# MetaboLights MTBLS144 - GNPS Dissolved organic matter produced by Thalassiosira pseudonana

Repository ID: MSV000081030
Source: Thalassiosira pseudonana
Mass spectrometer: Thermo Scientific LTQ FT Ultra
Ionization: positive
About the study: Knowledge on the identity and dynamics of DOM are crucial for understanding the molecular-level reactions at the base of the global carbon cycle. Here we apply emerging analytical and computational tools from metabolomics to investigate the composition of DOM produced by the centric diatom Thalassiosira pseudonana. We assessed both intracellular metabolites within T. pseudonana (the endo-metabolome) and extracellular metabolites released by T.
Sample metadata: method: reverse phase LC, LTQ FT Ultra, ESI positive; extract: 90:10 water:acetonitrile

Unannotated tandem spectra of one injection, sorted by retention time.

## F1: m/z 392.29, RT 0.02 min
{"ms2": [[149.008,100],[149.997,5],[166.953,24],[279.041,15]]}

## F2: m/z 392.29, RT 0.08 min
{"ms2": [[149.011,100],[149.975,5],[166.955,25],[278.871,19]]}

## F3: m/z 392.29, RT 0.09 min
{"ms2": [[149.003,100],[150.009,5],[166.971,24],[278.911,21]]}

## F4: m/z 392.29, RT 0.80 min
{"ms2": [[149.008,100],[149.997,5],[167.008,22],[278.876,19]]}

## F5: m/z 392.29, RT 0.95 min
{"ms2": [[149.015,100],[150.036,7],[167.012,24],[278.936,19]]}

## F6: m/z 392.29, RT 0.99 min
{"ms2": [[149.012,100],[149.942,6],[166.975,22],[278.899,18]]}

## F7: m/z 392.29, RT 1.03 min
{"ms2": [[148.988,100],[150.017,6],[167.021,24],[278.930,19]]}

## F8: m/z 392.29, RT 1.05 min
{"ms2": [[149.002,100],[150.023,6],[166.964,24],[278.990,18]]}

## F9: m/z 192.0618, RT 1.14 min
{"ms2": [[144.940,22],[146.042,4],[147.029,4],[149.079,5],[149.960,100],[150.970,72],[151.984,8],[154.998,3]]}

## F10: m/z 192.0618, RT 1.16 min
{"ms2": [[145.031,19],[146.055,5],[147.023,5],[149.973,89],[151.000,100],[152.061,5]]}

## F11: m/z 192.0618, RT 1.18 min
{"ms2": [[119.014,5],[145.008,28],[146.001,5],[146.951,4],[149.967,100],[150.965,98],[151.855,6],[162.915,4]]}

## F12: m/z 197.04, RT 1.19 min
{"ms2": [[150.953,100],[154.929,18],[155.886,7]]}

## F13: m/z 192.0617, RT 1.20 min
{"ms2": [[119.092,3],[135.896,3],[145.017,14],[146.944,3],[149.981,76],[150.968,100],[151.970,8],[156.096,4]]}

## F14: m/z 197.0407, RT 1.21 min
{"ms2": [[151.019,100],[154.944,36],[155.962,10]]}

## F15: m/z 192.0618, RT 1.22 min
{"ms2": [[145.037,20],[146.110,5],[149.946,57],[150.943,100],[151.811,10],[155.967,3],[157.068,5]]}

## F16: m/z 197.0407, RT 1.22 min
{"ms2": [[150.945,100],[154.934,40],[155.909,8],[161.164,5]]}

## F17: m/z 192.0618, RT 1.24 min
{"ms2": [[135.043,8],[135.902,3],[145.155,17],[149.152,4],[149.992,54],[150.954,100],[152.001,6]]}

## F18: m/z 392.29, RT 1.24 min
{"ms2": [[148.994,100],[150.077,4],[166.980,23],[278.929,20]]}

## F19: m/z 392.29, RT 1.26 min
{"ms2": [[149.003,100],[150.015,5],[166.963,24],[278.895,20]]}

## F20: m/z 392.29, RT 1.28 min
{"ms2": [[148.987,100],[150.057,6],[166.978,24],[278.945,19]]}

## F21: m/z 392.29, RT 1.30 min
{"ms2": [[149.040,100],[149.996,6],[167.000,22],[278.890,20]]}

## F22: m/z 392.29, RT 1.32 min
{"ms2": [[149.033,100],[149.980,6],[166.963,26],[278.887,19]]}

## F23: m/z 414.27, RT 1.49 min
{"ms2": [[170.940,9],[188.989,14],[288.866,4],[301.068,100],[302.134,18],[346.855,70]]}

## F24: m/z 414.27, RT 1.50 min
{"ms2": [[170.978,9],[188.964,12],[278.945,3],[288.809,8],[301.064,100],[302.138,15],[344.685,5],[346.782,22]]}

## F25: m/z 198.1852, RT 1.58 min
{"ms2": [[80.984,100],[93.082,14],[96.101,4],[97.102,28],[99.106,5],[100.111,9],[107.107,23],[111.084,15],[119.028,3],[135.098,3],[151.122,9],[151.938,10],[156.111,6],[157.061,15],[161.143,4]]}

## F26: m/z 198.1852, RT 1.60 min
{"ms2": [[80.973,100],[83.060,48],[85.033,4],[93.097,13],[95.118,12],[97.046,25],[111.021,15],[121.089,16],[125.166,9],[135.129,9],[151.133,4],[151.997,14],[154.107,5],[156.040,8],[157.005,18],[157.854,3],[161.100,5],[163.174,6]]}

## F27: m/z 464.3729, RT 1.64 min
{"ms2": [[280.869,28],[327.107,47],[338.741,39],[346.884,66],[348.737,55],[350.702,27],[385.182,65],[390.885,100],[391.408,38],[395.237,54],[395.945,27],[396.946,73],[401.784,30],[406.898,57],[417.894,61],[422.359,15],[422.951,25],[436.025,15]]}

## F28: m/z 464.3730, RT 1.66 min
{"ms2": [[266.825,20],[328.029,8],[332.167,4],[334.696,18],[337.807,12],[350.835,28],[366.400,35],[390.799,86],[396.789,63],[410.214,14],[417.821,64],[418.662,100],[420.500,5],[422.849,39],[426.709,16],[427.691,12],[430.859,16],[445.841,31]]}

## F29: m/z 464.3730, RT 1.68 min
{"ms2": [[149.066,12],[262.912,6],[278.835,23],[337.834,4],[343.196,5],[348.897,7],[372.959,9],[391.143,100],[396.871,4],[404.895,4],[416.329,5],[417.675,27],[422.889,7],[423.820,5],[427.392,16],[429.242,7],[431.005,22]]}

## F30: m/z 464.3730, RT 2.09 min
{"ms2": [[173.059,4],[226.968,4],[325.670,15],[333.759,9],[335.025,25],[337.893,12],[361.026,5],[376.701,5],[390.944,100],[406.814,7],[417.813,19],[418.910,30],[421.077,6],[422.017,27],[424.072,32],[425.967,3],[428.725,13],[434.692,4]]}

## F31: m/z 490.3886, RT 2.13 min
{"ms2": [[149.144,12],[249.049,6],[265.871,3],[266.887,27],[343.848,4],[345.010,3],[354.915,4],[359.941,8],[362.894,5],[364.849,6],[378.775,18],[390.898,100],[444.931,4],[448.439,16],[449.050,11],[452.985,8],[453.746,14]]}

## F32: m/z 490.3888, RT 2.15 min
{"ms2": [[149.006,22],[249.045,23],[266.045,4],[266.822,31],[278.810,5],[306.707,9],[362.735,9],[376.839,5],[378.939,35],[390.412,8],[391.086,100],[414.954,3],[422.954,8],[443.716,4],[444.915,5],[448.152,5],[448.722,24],[453.825,4]]}

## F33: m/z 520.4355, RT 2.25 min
{"ms2": [[222.115,16],[242.238,24],[296.027,42],[363.842,43],[384.778,16],[394.894,62],[395.766,67],[413.266,86],[414.193,100],[437.026,19],[460.669,24],[462.732,32],[465.113,22],[474.698,63],[478.538,87],[481.707,35],[483.957,19],[484.799,36]]}

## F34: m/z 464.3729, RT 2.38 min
{"ms2": [[298.858,8],[301.028,8],[318.820,21],[337.711,5],[350.878,7],[358.667,4],[374.191,8],[387.122,5],[390.728,69],[391.253,100],[396.869,6],[402.362,13],[404.833,3],[417.780,13],[419.112,50],[422.808,23],[429.083,4],[430.083,5]]}

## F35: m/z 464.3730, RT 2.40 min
{"ms2": [[242.950,10],[288.789,13],[318.768,74],[326.005,27],[335.001,19],[347.909,15],[373.968,20],[389.324,25],[390.787,72],[391.318,58],[392.203,11],[393.176,20],[400.958,10],[404.719,30],[405.865,14],[416.992,13],[418.899,100],[422.957,20]]}

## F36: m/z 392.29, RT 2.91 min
{"ms2": [[149.031,100],[150.017,5],[166.948,23],[278.966,18]]}

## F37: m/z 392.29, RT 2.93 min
{"ms2": [[149.058,100],[150.002,6],[166.956,23],[279.035,17]]}

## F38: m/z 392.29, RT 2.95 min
{"ms2": [[148.982,100],[150.040,6],[167.001,24],[278.909,19]]}

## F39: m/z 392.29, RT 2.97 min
{"ms2": [[149.027,100],[150.004,7],[166.952,23],[278.992,19]]}

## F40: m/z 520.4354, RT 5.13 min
{"ms2": [[230.934,12],[304.906,9],[307.157,7],[366.668,15],[373.749,30],[374.790,15],[376.011,9],[413.252,100],[414.160,60],[429.854,10],[432.814,15],[445.090,16],[452.407,36],[473.570,36],[474.571,29],[475.188,31],[478.834,7],[479.697,26]]}

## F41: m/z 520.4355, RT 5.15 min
{"ms2": [[304.997,8],[306.141,10],[359.788,9],[365.836,10],[372.001,10],[373.919,12],[374.923,13],[413.150,100],[414.352,29],[440.664,18],[460.922,9],[472.979,17],[473.666,43],[474.837,8],[477.753,14],[478.452,26],[479.803,15],[491.170,14]]}

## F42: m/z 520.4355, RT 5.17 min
{"ms2": [[361.173,10],[374.827,24],[404.698,9],[413.218,100],[413.942,11],[429.948,7],[445.736,13],[447.827,6],[452.699,11],[458.891,14],[459.394,8],[473.812,10],[474.337,17],[474.838,32],[475.675,7],[477.655,6],[478.766,7],[496.054,7]]}

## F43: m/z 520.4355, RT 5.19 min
{"ms2": [[231.112,5],[362.898,8],[374.000,7],[374.942,26],[392.668,7],[413.177,100],[414.343,17],[432.324,8],[447.201,5],[448.951,13],[455.955,5],[472.932,9],[473.795,27],[474.817,50],[478.437,12],[479.095,24],[479.685,13],[484.450,5]]}

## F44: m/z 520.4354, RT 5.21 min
{"ms2": [[277.816,12],[281.689,13],[302.797,17],[363.819,16],[373.400,26],[374.983,22],[413.324,100],[414.273,74],[421.263,10],[453.180,12],[456.821,25],[457.691,11],[472.803,22],[473.817,77],[474.805,67],[478.798,23],[479.748,20],[484.790,10]]}

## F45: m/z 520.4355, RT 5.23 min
{"ms2": [[367.748,6],[374.925,28],[375.905,23],[390.818,21],[413.193,100],[414.378,28],[417.216,12],[429.894,7],[445.968,16],[448.828,11],[451.894,12],[452.839,10],[459.244,8],[473.848,29],[474.717,45],[475.830,10],[479.075,9],[491.676,5]]}

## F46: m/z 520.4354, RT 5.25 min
{"ms2": [[214.996,6],[220.764,10],[281.047,13],[305.056,18],[346.919,10],[364.848,7],[366.705,6],[376.743,14],[413.363,100],[414.267,53],[433.998,8],[452.723,10],[457.744,8],[460.912,8],[473.172,11],[474.838,24],[478.929,16],[484.757,28]]}

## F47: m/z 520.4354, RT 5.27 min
{"ms2": [[224.037,7],[228.861,9],[302.954,8],[324.903,12],[362.029,8],[363.948,20],[374.904,31],[377.029,12],[413.332,100],[414.451,57],[445.826,13],[446.931,11],[460.528,27],[473.692,19],[474.727,78],[478.574,56],[479.515,11],[492.724,10]]}

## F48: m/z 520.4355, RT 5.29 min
{"ms2": [[326.244,6],[342.286,12],[363.767,17],[370.902,7],[374.854,30],[389.086,7],[413.157,100],[414.309,49],[446.167,8],[451.794,7],[452.806,11],[457.316,6],[458.750,6],[472.713,10],[473.789,14],[474.957,41],[478.571,25],[492.655,5]]}

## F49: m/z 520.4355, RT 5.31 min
{"ms2": [[304.907,7],[308.899,6],[367.183,6],[372.898,8],[374.703,10],[382.832,11],[384.907,8],[413.275,100],[414.192,48],[446.693,7],[453.831,7],[460.955,6],[464.702,5],[473.961,33],[474.934,18],[479.759,8],[483.912,13],[491.741,16]]}

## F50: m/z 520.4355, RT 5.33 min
{"ms2": [[300.828,7],[305.149,11],[374.201,13],[374.793,11],[383.745,10],[405.079,7],[413.149,100],[414.281,36],[431.956,10],[433.743,10],[452.723,15],[459.055,12],[473.793,25],[474.772,36],[478.538,12],[479.567,19],[488.151,7],[496.205,11]]}

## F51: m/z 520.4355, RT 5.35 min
{"ms2": [[359.742,15],[366.783,7],[374.902,17],[375.842,17],[404.974,9],[409.922,9],[413.297,100],[414.305,76],[429.698,5],[430.754,13],[436.765,13],[456.794,7],[457.536,10],[465.310,8],[473.748,44],[474.826,56],[477.038,6],[479.702,9]]}

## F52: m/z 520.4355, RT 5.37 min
{"ms2": [[306.939,11],[373.880,20],[374.890,24],[375.918,9],[394.768,11],[410.075,9],[413.283,100],[414.197,92],[451.874,42],[452.840,19],[460.748,9],[470.411,10],[473.901,42],[474.414,17],[474.977,56],[477.751,10],[478.855,52],[479.720,12]]}

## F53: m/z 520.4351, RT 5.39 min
{"ms2": [[235.993,9],[281.156,16],[314.932,11],[374.960,26],[376.812,7],[407.902,10],[413.219,100],[414.317,42],[450.996,9],[452.812,17],[456.931,8],[474.559,83],[475.702,20],[478.298,44],[478.864,38],[479.924,23],[483.801,16],[491.740,14]]}

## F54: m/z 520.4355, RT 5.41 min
{"ms2": [[206.081,4],[232.214,6],[242.115,5],[277.819,10],[331.142,7],[360.898,9],[372.808,4],[374.886,11],[376.833,4],[413.299,100],[414.314,25],[434.040,7],[448.823,5],[452.350,6],[452.985,9],[461.842,6],[473.711,15],[512.753,8]]}

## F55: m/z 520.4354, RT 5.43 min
{"ms2": [[280.945,12],[374.979,12],[385.030,21],[390.019,9],[413.229,100],[414.177,48],[415.710,6],[429.722,10],[445.733,8],[446.762,8],[451.893,17],[453.010,7],[456.254,7],[463.735,7],[473.738,42],[474.720,34],[476.664,12],[478.772,46]]}

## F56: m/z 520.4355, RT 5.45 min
{"ms2": [[215.173,10],[302.745,13],[372.947,8],[413.228,97],[414.339,98],[431.839,26],[446.521,9],[448.738,9],[452.207,22],[452.989,10],[456.900,14],[461.001,11],[473.691,30],[475.567,9],[477.738,10],[478.723,100],[479.699,12],[492.567,8]]}

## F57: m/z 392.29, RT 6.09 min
{"ms2": [[149.014,100],[150.024,7],[167.033,25],[278.906,18]]}

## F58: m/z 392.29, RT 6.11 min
{"ms2": [[149.026,100],[150.001,6],[167.012,25],[260.267,3],[278.916,21]]}

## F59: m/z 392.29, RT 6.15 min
{"ms2": [[149.020,100],[150.063,6],[167.009,25],[278.938,18]]}

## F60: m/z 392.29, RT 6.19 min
{"ms2": [[149.033,100],[150.040,7],[166.951,24],[278.921,19]]}

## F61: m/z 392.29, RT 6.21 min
{"ms2": [[149.035,100],[150.013,8],[167.000,23],[278.920,20]]}

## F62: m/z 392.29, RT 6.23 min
{"ms2": [[149.075,100],[149.985,7],[166.986,24],[278.952,19]]}

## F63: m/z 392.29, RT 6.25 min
{"ms2": [[149.040,100],[149.998,6],[166.941,24],[278.900,19]]}

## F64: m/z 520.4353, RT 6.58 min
{"ms2": [[221.057,17],[282.131,18],[374.732,17],[375.785,15],[376.778,13],[413.215,60],[414.204,75],[434.772,13],[447.505,37],[453.110,10],[460.840,17],[473.794,64],[474.801,100],[477.790,22],[479.268,57],[489.970,19],[492.286,10],[494.968,26]]}

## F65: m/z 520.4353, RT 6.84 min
{"ms2": [[307.117,13],[363.940,17],[385.114,11],[389.825,12],[413.186,86],[414.508,12],[432.055,11],[432.878,27],[445.906,15],[447.751,11],[451.855,38],[463.710,26],[473.803,36],[474.672,72],[475.186,12],[478.677,100],[484.903,20],[492.569,17]]}

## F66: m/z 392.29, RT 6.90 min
{"ms2": [[149.079,100],[150.019,6],[166.983,24],[278.910,18]]}

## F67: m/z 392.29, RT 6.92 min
{"ms2": [[149.054,100],[150.025,7],[166.984,24],[278.930,21]]}

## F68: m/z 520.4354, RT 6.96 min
{"ms2": [[241.015,14],[363.908,19],[365.936,16],[374.940,51],[375.811,49],[413.343,71],[414.232,44],[432.696,13],[433.823,46],[445.054,15],[447.047,37],[452.880,31],[473.823,48],[474.374,18],[474.982,100],[478.697,46],[479.400,50],[492.176,12]]}

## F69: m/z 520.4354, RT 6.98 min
{"ms2": [[342.043,69],[375.749,69],[389.210,27],[409.994,26],[413.398,45],[414.360,66],[431.472,65],[432.125,37],[448.790,27],[451.876,44],[460.754,26],[461.547,36],[473.001,31],[474.251,51],[474.913,88],[478.793,100],[479.813,45],[484.705,35]]}

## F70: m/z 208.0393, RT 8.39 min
{"ms2": [[133.017,4],[149.123,6],[151.045,15],[161.058,100],[161.955,12],[163.043,10],[165.157,10],[166.149,21],[166.972,81],[167.968,7],[173.133,4],[178.960,7]]}

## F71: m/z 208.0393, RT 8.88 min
{"ms2": [[89.019,11],[101.099,5],[127.086,3],[145.042,11],[148.135,4],[151.056,34],[153.029,9],[160.960,100],[161.984,7],[163.071,12],[166.001,9],[166.859,90],[167.917,6],[172.956,3],[179.035,9]]}

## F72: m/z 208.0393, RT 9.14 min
{"ms2": [[133.126,13],[147.008,8],[160.974,90],[162.069,6],[163.166,6],[165.107,5],[166.069,11],[166.938,100],[168.091,3]]}

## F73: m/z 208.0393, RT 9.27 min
{"ms2": [[133.109,11],[145.119,7],[160.999,100],[162.067,3],[162.983,6],[164.993,9],[165.966,13],[166.865,93],[179.095,5]]}

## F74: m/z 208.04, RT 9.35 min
{"ms2": [[73.071,4],[131.127,7],[133.007,7],[145.192,4],[151.158,12],[160.984,74],[162.181,6],[163.068,9],[165.085,6],[166.817,100],[167.970,6],[178.876,5]]}
